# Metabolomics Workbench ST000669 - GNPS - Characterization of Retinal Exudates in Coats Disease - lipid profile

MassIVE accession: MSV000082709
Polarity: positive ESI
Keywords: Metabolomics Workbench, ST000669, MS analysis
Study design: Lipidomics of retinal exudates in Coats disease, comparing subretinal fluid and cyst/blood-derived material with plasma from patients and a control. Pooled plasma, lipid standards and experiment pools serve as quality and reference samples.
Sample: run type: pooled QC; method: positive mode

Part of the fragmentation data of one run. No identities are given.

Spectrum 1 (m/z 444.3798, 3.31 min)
444.3812	100
59.0626	83
324.2295	62
323.2280	22
384.2525	21
342.2391	18
310.2151	12
383.2479	6
309.2071	4
328.2204	4
315.1806	4
409.3615	3
427.3065	3
327.2150	2
363.3722	2
185.1174	2
100.1141	2
381.3723	2
426.3217	2

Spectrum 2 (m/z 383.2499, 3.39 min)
323.2252	100
341.2355	26
383.2514	19

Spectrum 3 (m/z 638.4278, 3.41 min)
638.4267	100
59.0623	25
354.1950	4
582.2865	4
394.0826	2
353.1761	2
526.2247	2
621.3139	2
524.9213	1
582.2419	1
581.2632	1
301.1417	1
621.3554	1
585.2000	1
603.3764	1
165.0344	1
161.1285	1
161.1368	1
585.4954	1
578.1804	1
526.2495	1
525.1589	1
525.2398	1
582.2679	1

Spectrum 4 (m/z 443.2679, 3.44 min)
323.2268	100
383.2457	25
341.2388	15
309.2138	8
338.9991	7
324.2290	6
401.2555	5
341.2188	5

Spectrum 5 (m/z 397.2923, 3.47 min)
397.2934	100
173.0406	32
285.1664	26
155.0312	17
256.9699	9
256.9520	6
337.2520	4
303.1784	3
278.9462	3
216.9562	3
59.0602	2
191.0546	2
337.2279	2
137.1558	2
102.1253	1
276.9380	1

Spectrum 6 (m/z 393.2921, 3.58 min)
149.0226	100
150.0259	92
151.0283	56
393.2974	56
281.1636	15
168.0382	12
169.0383	11
167.0343	10
57.0734	4
263.1557	4
71.0863	3
122.0306	3
280.1562	3
121.0304	3
113.1339	3

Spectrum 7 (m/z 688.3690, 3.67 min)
688.3721	100
671.3482	100
551.2842	63
391.2850	43
431.2296	38
149.0242	27
549.2683	25
511.2486	17
285.1703	17
279.1599	16
105.0709	12
245.0995	10
653.4061	9
391.1892	9
395.2030	8
213.1236	7
371.1621	7
271.1402	6
403.2188	6
129.0535	6
253.1259	6
413.2163	5
503.3067	5
119.0490	5
269.1238	4
167.0355	4
298.3125	4
671.4511	4

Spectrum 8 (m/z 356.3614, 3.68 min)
339.3255	100
59.0631	82
298.3098	7
57.0750	7
256.9612	7
249.1840	7
69.0696	4

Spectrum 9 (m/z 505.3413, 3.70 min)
505.3398	100
59.0612	37
429.3609	29
447.3687	13
323.2299	9
470.3551	7
425.3525	6
415.8213	6
149.0229	6
296.9937	5
114.0621	4
165.0929	4
487.3937	2
338.9337	2
88.1133	1

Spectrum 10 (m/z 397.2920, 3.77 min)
397.2928	100
173.0408	28
285.1669	28
155.0308	18
337.2413	10
88.1129	9
256.9653	7
303.1808	4
137.1507	2
59.0626	2
274.9770	2
323.2229	1
276.9573	1
216.9508	1
380.2645	1
356.2683	1
341.2404	1
284.1576	1
131.0807	1
216.9664	1
337.3215	1
323.2407	1
292.9283	1

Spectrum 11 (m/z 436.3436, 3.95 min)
436.3470	100
149.0233	61
391.2799	35
419.3187	33
167.0367	18
294.2081	15
278.2083	12
383.3320	10
256.9667	9
391.2971	8
365.3304	7
383.3148	6
419.3507	6
419.3618	6
401.3356	5
113.1296	5
213.1702	4
418.3711	4
376.2771	3
157.0990	3
315.9964	3
71.0877	3
275.1687	3
127.1134	2
263.2379	1

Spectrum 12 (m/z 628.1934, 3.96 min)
355.0724	100
371.1006	94
628.1931	79
223.0636	33
445.1217	25
341.0171	24
281.0504	24
266.9980	21
297.0839	10
429.0878	10
593.1519	9
207.0290	7
611.1771	6
268.9995	6
611.2658	4
73.0461	4
568.2614	4
587.1711	3
413.2513	3
373.0835	3
429.1037	2
149.0436	2
299.0712	2
414.2661	2
225.0412	2
221.0862	2

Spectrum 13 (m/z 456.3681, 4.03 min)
415.2728	100
439.3405	42
396.2908	16
456.3741	15
414.2683	15
351.3293	15
439.3808	14
333.3146	13
279.2293	10
315.3017	7
361.3121	6
335.3305	6
284.1641	6
172.0396	5
397.2898	5
421.3539	5
297.2423	4
403.3524	4
397.3205	4
281.2488	4
303.1465	3
395.3470	3
317.3287	3
377.3454	3
121.1026	3
421.3763	3
344.9366	3
383.2798	3

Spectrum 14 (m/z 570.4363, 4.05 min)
570.4353	100
177.0908	72
371.2086	14
489.4614	10
553.4821	8
517.4580	7
133.0654	6
255.2324	4
499.4676	4
535.4755	4
507.4666	3
428.9790	3
263.2387	2
553.4233	2
237.2159	2
281.2498	2

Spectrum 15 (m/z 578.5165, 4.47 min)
561.4843	100
578.5087	48
518.3112	22
543.4738	22
360.3212	13
525.4696	11
180.9798	6
279.2286	5
240.9888	5
534.2969	5
449.3629	4
361.2810	4
307.2645	4
280.2368	4
391.3491	4
281.2435	3
165.1633	3
522.1025	3
509.2299	3
245.2276	2
258.9976	2
401.3292	2
175.1526	2

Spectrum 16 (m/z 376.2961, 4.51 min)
376.2992	100
256.9620	35
341.3111	19
374.2657	13
316.0034	5
69.0712	3
274.9891	3
274.9720	3
95.0831	2

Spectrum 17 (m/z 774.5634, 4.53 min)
756.5528	100
774.5640	64
184.0731	30
437.3106	9
436.3095	8

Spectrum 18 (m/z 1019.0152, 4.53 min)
344.3510	100
681.6828	88
1019.0172	18
343.3501	4
680.6842	2

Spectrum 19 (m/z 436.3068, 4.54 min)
436.3110	100
376.2896	63
394.2981	13
374.2750	7
419.1644	5
149.0233	3
419.3152	2
391.2856	2
98.9761	2
372.2595	2

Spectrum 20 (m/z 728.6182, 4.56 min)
391.2843	100
149.0233	36
279.1593	13
167.0340	12
261.1490	5
113.1324	4
728.6129	3

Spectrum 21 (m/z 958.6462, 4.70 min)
621.3088	100
958.6419	30
565.2482	12
509.1859	9
335.1777	3

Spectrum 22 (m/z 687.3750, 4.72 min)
627.3167	100
645.3233	45
646.3031	14
687.3691	7

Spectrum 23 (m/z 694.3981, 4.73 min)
694.3951	100
579.5320	55
74.0988	12
621.3091	11
565.2211	2

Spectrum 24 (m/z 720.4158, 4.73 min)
720.4142	100
100.1120	10
184.0742	4
717.9622	4
621.3004	4
660.2522	2
621.3264	2
640.2498	1
367.0931	1
100.1338	1
452.1803	1

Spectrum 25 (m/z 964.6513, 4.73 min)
964.6516	100
627.3159	52
645.3278	21
344.3497	3
638.3339	1

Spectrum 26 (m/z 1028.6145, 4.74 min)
621.3099	100
638.3364	35
1028.6060	12
565.2467	8
509.1830	4
391.2837	2

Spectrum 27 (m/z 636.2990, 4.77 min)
619.2936	100
621.3051	36
619.2711	27
509.1892	15
337.1606	15
219.1774	12
522.9414	10
507.1700	9
627.4730	6
321.1667	5
321.1484	3
533.2075	2
627.4879	2

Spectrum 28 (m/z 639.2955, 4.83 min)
622.3099	100
510.1874	32
566.2499	31
509.1848	15
454.1261	9
336.1807	7
565.2475	6
453.1226	6
279.1145	5
223.0518	5
335.1774	5
621.3089	5
280.1179	4
272.2089	4
271.2056	3
224.0551	3

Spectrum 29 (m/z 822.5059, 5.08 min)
822.5026	100
804.5498	15
184.0724	6
604.3423	2
604.3206	1
485.3731	1
386.1614	1
386.1800	1
639.4918	1

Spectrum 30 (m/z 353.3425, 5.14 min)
69.0720	100
318.3156	28
67.0568	9
55.0206	8
179.1783	7
59.0638	7

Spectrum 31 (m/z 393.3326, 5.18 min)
150.0260	100
393.3314	92
149.0228	87
151.0290	56
169.0366	17
168.0383	15
167.0361	15
121.0279	7
281.1617	6
71.0847	5
263.1534	3
122.0352	3
262.1517	3
113.1319	3
375.2459	3
363.2510	3
281.1784	2

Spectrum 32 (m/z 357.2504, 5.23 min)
357.2480	100
348.2436	32
162.9472	24
340.3562	11
236.2409	8
222.0204	4
264.2684	4
136.9286	4
166.0593	3
118.9181	2
256.9633	2
57.0723	2
255.0264	2
240.0282	1
338.9538	1

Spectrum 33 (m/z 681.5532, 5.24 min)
681.5493	100
622.4769	34
498.4840	18
468.4719	2
474.4656	2
492.4823	1
621.2996	1

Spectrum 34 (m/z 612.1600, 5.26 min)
281.0511	100
355.0717	100
297.0821	69
612.1666	65
595.1308	38
223.0630	30
299.0670	22
207.0338	17
489.0528	13
400.9758	12
373.0811	12
266.9957	9
371.1025	9
400.9907	9
499.0777	8
487.0602	7
373.0651	5
471.0575	5
457.0143	3
356.0631	3

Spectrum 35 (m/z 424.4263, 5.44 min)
59.0626	100
424.4287	48
149.0231	14
407.3373	9
407.3644	6
407.3886	4

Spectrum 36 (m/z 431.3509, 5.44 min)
167.0712	100
165.0899	67
413.3468	49
193.0864	34
221.1122	28
151.0719	22
205.1321	21
166.0943	19
151.0828	12
192.1035	12
217.1215	10
207.0993	8
139.0758	8
207.1097	7
189.0946	7
179.1047	7
177.0968	7
167.0942	6
371.2628	6
370.2546	6
85.0997	6
83.0874	6
137.0938	6
125.1268	6
179.0691	6
221.1537	5
189.0881	5
164.1183	4

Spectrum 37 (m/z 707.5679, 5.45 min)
707.5621	100
648.4960	18
524.5007	13
518.4935	3
500.4762	2
648.4584	2
494.4951	1
677.9953	1
372.3444	1
448.7794	1
492.4701	1
654.4131	1
184.0708	1
185.0760	1

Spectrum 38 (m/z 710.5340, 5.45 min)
697.5235	100
664.4611	43
710.5259	37
638.4609	19
514.4595	12
698.5302	12
540.4676	11
540.4982	9
638.4346	8
59.0625	6
88.1139	5
651.5181	4
623.3297	4
184.0808	4
637.3170	3

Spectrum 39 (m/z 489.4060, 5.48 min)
489.4113	100
59.0621	26
431.3767	17
472.3444	10
472.3262	7

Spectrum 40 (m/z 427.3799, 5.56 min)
185.1171	100
88.1111	68
410.3834	34
410.4061	29
121.1035	28
368.3910	20
297.2456	18
262.9807	17
71.0868	15
59.0597	14
151.0737	13
292.1668	4
107.0785	3

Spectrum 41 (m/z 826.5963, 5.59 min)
808.5822	100
184.0729	23
643.4697	17
767.4643	17

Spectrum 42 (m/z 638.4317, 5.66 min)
621.3105	100
638.4308	34
509.1874	28
565.2513	19
453.1177	8
88.1126	6
223.0558	6
279.1124	5
335.1782	5
271.2048	5

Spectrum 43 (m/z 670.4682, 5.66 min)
653.4359	100
670.4654	41
105.0705	12
533.3892	7
413.3293	6
119.0845	4
635.4347	3
519.3708	3
267.2666	3

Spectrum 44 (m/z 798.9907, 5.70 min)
391.2839	100
184.0728	86
149.0226	35
780.5634	19
261.1415	7
167.0353	7
125.0009	5
780.5226	4
279.1622	4
113.1328	3
71.0985	2

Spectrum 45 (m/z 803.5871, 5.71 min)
219.1740	100
220.1774	78
786.5288	29
221.1803	19
730.4698	4
203.1426	2

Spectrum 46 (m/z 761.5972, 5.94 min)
703.5748	100
184.0731	32

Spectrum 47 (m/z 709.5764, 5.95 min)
709.5824	100
650.5098	32
526.5192	14
184.0735	3
526.4869	1
496.5077	1
502.4789	1
88.1113	1
502.5066	1

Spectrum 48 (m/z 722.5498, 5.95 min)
722.5526	100
520.5089	7
502.5004	7
693.0142	7
682.4554	2
462.8013	2
280.2638	1
184.0724	1
682.4308	1
346.0157	1
264.2703	1
693.5067	1
656.4394	1
444.2259	1
720.2350	1

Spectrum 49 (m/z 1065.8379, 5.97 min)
703.5819	100
725.5562	69
184.0737	20
666.4861	13
704.5806	9
802.5283	3
726.5663	3
714.5554	3

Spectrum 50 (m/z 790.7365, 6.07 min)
369.3532	100
404.3900	34
184.0738	34
782.5702	24
607.4711	20
731.4653	20
783.5748	19
781.5598	19
780.5559	18
756.5577	12
757.5596	11
703.5776	10
649.5191	8
778.5390	2
386.3775	2
790.7459	2

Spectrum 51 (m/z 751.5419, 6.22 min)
692.4998	100
579.5332	71
568.5063	68
184.0729	8
703.5749	8
327.2896	3
546.5214	3
